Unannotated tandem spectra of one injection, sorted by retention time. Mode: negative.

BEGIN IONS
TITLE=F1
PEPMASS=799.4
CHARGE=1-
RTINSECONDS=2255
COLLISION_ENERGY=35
356.4 255
413.2 175
429.3 180
470.4 94
500.5 238
501.5 198
509.4 153
526.4 192
527.4 225
539.5 106
566.5 310
567.4 151
584.4 91
599.4 261
600.4 92
623.4 395
624.4 249
635.5 105
653.4 265
654.5 360
751.5 274
752.5 377
755.7 88
769.4 999
770.4 824
776.6 93
781.3 681
782.5 752
END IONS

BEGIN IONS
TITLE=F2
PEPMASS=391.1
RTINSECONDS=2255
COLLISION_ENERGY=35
216.1 999
244.1 564
315.2 96
341.2 267
359.2 754
373.2 125
END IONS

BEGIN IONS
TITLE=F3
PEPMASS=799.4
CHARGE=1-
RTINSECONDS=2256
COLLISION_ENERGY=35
354.4 146
356.4 194
413.3 114
414.4 112
429.4 123
500.4 222
501.4 171
509.0 74
526.5 194
527.4 103
539.4 78
556.4 89
566.4 191
567.5 72
583.4 113
584.5 82
596.4 164
599.5 110
623.4 366
624.3 132
653.5 426
654.6 131
751.5 230
763.4 67
769.4 999
770.5 532
781.4 512
782.5 509
END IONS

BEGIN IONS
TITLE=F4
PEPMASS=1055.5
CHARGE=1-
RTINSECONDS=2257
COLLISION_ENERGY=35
482.2 58
652.4 115
740.6 42
742.4 53
837.4 114
893.6 47
918.3 33
933.4 40
936.5 155
954.5 110
974.5 35
981.4 46
993.5 489
994.4 41
1011.5 999
1013.5 61
1020.5 48
1025.5 265
1033.1 75
1037.4 929
1038.4 247
END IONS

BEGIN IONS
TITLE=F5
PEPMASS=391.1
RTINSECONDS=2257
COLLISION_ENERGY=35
201.1 35
216.1 999
244.0 748
315.2 89
341.1 253
345.0 41
359.2 779
373.3 134
END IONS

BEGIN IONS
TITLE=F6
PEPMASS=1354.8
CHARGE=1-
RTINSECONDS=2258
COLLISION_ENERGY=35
663.7 74
664.6 92
707.9 38
887.7 39
888.5 83
904.6 86
905.7 63
1015.9 360
1016.6 390
1017.7 152
1206.0 71
1240.7 103
1241.7 80
1257.6 85
1258.6 999
1259.6 500
1303.3 43
1313.7 31
1314.6 35
1337.7 31
1338.4 40
END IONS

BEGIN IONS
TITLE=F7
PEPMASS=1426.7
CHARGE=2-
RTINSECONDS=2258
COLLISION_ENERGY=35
1189.0 131
1190.7 34
1210.8 223
1218.8 55
1237.3 53
1251.0 38
1259.5 70
1326.6 41
1336.1 39
1345.0 47
1355.8 39
1365.0 48
1373.8 131
1375.1 53
1386.4 141
1387.2 199
1395.6 954
1396.2 784
1397.2 39
1400.1 118
1403.0 57
1404.9 622
1408.9 999
1409.8 37
1626.7 36
1928.4 88
1983.4 351
1986.9 752
END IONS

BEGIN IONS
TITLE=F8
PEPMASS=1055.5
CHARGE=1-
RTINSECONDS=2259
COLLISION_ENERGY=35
499.4 34
555.5 34
652.3 41
740.2 34
742.5 38
748.4 33
837.2 32
894.2 38
918.5 50
926.7 50
936.4 158
940.4 35
954.4 94
981.3 39
993.5 430
994.6 57
1007.3 54
1010.2 128
1011.5 999
1012.7 51
1019.3 49
1020.5 51
1025.5 246
1032.8 59
1036.8 153
1037.5 989
1038.3 238
1039.2 68
END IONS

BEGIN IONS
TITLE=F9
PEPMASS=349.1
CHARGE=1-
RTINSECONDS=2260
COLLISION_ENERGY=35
112.9 46
231.1 79
249.0 999
267.1 293
331.1 147
END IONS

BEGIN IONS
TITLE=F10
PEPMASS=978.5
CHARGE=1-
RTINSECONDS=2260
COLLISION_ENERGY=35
960.5 999
END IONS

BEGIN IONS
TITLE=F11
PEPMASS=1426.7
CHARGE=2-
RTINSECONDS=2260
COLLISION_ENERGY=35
1189.1 82
1210.9 136
1336.0 40
1345.4 61
1365.0 38
1373.8 82
1386.8 196
1395.9 999
1399.5 55
1400.3 64
1404.7 256
1405.4 62
1408.8 578
END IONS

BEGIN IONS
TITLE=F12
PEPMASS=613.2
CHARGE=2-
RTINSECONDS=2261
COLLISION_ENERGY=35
221.4 52
321.0 122
395.1 35
413.1 95
421.3 51
497.7 55
513.2 999
517.5 53
526.8 88
535.5 108
554.4 76
567.3 40
568.5 50
580.8 47
582.5 146
583.5 32
589.6 203
590.8 67
595.4 193
596.1 152
598.5 90
604.4 465
605.0 145
654.4 156
1011.9 51
END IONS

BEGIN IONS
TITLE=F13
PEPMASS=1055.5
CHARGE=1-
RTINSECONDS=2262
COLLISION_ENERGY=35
537.3 33
652.3 44
740.6 67
742.6 42
837.4 34
893.2 45
918.4 42
936.5 170
954.6 90
963.3 41
965.6 34
975.4 42
981.5 115
993.5 377
994.6 51
1007.5 92
1011.4 999
1012.6 57
1013.7 42
1015.9 31
1019.5 85
1020.4 34
1025.6 173
1031.5 48
1036.8 195
1037.4 722
1038.5 256
END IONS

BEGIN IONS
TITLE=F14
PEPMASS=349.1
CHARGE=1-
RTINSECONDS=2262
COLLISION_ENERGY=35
112.9 56
231.1 137
249.1 999
267.1 268
331.1 129
END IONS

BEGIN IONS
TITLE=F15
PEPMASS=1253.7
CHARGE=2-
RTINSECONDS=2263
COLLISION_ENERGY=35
626.5 99
643.3 199
644.4 53
754.5 68
771.5 628
772.6 142
997.6 69
1017.5 57
1121.5 160
1150.5 234
1171.6 117
1209.2 59
1219.7 77
1223.4 69
1226.6 412
1227.6 132
1231.6 65
1232.9 511
1235.7 279
1236.6 225
1262.8 94
1620.7 146
1622.0 190
1717.8 999
1718.8 517
1845.9 51
1846.9 79
1863.6 124
END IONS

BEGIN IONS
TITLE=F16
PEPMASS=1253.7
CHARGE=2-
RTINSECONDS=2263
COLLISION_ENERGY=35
627.6 127
643.5 169
771.5 841
772.5 288
789.5 149
998.8 152
1113.8 143
1121.5 354
1150.7 471
1171.4 138
1209.3 159
1210.3 391
1214.4 145
1224.7 188
1226.8 583
1227.6 427
1228.6 192
1233.4 639
1234.2 219
1236.5 305
1237.3 265
1621.0 167
1621.9 454
1718.0 999
1718.9 985
1719.9 407
1846.7 185
1865.0 200
END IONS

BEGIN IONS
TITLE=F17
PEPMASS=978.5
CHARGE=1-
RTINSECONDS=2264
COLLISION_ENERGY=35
955.9 51
960.5 999
END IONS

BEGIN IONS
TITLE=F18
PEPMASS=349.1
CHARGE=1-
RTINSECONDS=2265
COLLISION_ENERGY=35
112.9 57
231.0 60
249.1 999
267.2 267
331.1 188
END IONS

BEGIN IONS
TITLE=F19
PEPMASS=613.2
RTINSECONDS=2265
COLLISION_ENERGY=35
321.2 56
413.2 67
473.2 34
495.4 41
513.2 999
526.2 43
554.5 64
581.9 120
582.6 238
583.5 49
589.6 81
590.6 38
594.3 62
595.4 117
604.4 213
605.1 45
END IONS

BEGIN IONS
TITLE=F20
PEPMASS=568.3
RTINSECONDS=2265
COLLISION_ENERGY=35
436.4 100
453.4 620
550.3 999
558.8 55
END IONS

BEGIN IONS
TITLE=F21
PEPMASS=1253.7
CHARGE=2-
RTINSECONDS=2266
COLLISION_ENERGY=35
546.8 120
626.4 144
643.2 219
753.6 94
771.4 740
772.5 312
869.5 114
1093.7 231
1121.3 460
1135.9 111
1150.1 191
1205.6 115
1209.3 164
1215.2 136
1222.5 103
1226.7 808
1227.7 130
1232.5 368
1233.3 98
1235.6 359
1236.4 282
1263.7 136
1621.1 198
1622.1 104
1717.9 999
1718.8 673
1847.4 127
1960.8 155
END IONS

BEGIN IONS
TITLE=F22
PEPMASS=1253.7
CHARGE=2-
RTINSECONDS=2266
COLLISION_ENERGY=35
771.2 584
772.0 414
1091.1 162
1112.6 136
1121.2 253
1150.2 534
1163.0 139
1163.7 131
1172.1 346
1191.2 191
1199.5 275
1208.4 286
1210.7 138
1213.9 320
1214.8 175
1217.8 164
1224.2 130
1226.6 304
1231.1 201
1232.9 791
1235.9 297
1281.1 135
1469.6 220
1621.2 392
1717.9 999
1718.9 316
1846.4 129
1864.0 317
END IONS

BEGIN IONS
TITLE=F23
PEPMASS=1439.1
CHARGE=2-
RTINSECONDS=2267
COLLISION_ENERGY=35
654.5 119
713.6 85
747.5 276
789.6 99
929.9 200
1178.8 290
1190.6 229
1195.1 422
1297.5 168
1298.8 89
1320.7 238
1342.6 598
1351.2 131
1363.4 80
1377.8 200
1380.3 414
1383.3 745
1386.6 571
1394.7 768
1395.6 551
1398.9 108
1408.2 292
1412.1 999
1418.1 155
1575.6 202
1929.5 350
1967.9 809
1982.4 141
END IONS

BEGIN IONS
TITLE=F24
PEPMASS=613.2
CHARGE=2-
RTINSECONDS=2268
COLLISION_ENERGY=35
321.2 78
413.2 114
421.2 41
473.1 83
513.2 999
552.5 41
582.3 389
583.4 60
589.6 46
590.2 59
594.6 117
595.3 72
596.6 56
604.7 255
END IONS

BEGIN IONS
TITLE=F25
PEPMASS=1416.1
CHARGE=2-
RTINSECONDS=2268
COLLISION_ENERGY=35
1145.8 55
1155.7 48
1275.9 49
1290.7 58
1310.1 48
1326.4 63
1344.8 63
1345.5 117
1349.4 63
1353.4 50
1358.5 60
1360.7 72
1361.6 100
1362.6 322
1365.6 116
1367.1 152
1367.7 553
1368.8 101
1369.5 76
1377.5 289
1382.6 645
1383.6 774
1384.5 999
1385.6 181
1390.4 143
1394.6 300
1398.6 187
1399.5 726
END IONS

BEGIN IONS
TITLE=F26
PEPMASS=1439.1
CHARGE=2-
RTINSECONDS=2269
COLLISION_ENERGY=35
1968.5 999
1978.2 207
END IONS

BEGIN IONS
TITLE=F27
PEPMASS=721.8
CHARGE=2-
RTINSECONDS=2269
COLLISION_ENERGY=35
335.4 52
432.3 230
487.4 50
535.6 58
544.8 61
639.5 101
648.4 142
677.3 92
691.1 208
700.0 33
704.0 999
705.0 31
713.0 206
860.4 213
878.4 30
895.5 38
896.3 39
957.4 51
975.4 216
976.3 197
993.4 31
1010.5 44
END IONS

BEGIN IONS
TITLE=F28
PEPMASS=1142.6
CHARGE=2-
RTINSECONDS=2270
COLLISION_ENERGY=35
1065.6 185
1066.4 65
1081.8 137
1087.5 156
1088.5 186
1094.6 36
1098.5 223
1099.3 37
1103.4 175
1104.1 131
1109.7 214
1120.7 999
1125.5 151
1126.2 40
END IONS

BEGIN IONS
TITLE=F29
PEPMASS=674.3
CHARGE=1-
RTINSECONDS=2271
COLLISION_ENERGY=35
314.3 38
484.4 187
514.3 217
515.3 385
541.4 44
558.1 40
559.4 999
612.4 90
630.4 384
637.6 48
647.6 35
656.3 519
END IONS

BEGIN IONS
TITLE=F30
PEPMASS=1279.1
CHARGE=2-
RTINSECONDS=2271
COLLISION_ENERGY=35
623.4 39
1054.5 52
1166.5 62
1189.0 40
1199.6 61
1202.3 213
1215.4 48
1218.1 104
1224.1 502
1224.8 236
1225.6 33
1231.6 41
1235.2 269
1236.2 47
1237.1 34
1240.4 287
1246.3 377
1247.4 85
1252.9 54
1256.8 90
1257.4 999
1261.9 96
1262.6 184
1264.9 36
1425.5 62
END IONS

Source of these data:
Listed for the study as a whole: food metagenome, blank sample
Acquired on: LTQ-FT (Thermo Fisher Scientific)
Run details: food: Bread; organism: food metagenome
Data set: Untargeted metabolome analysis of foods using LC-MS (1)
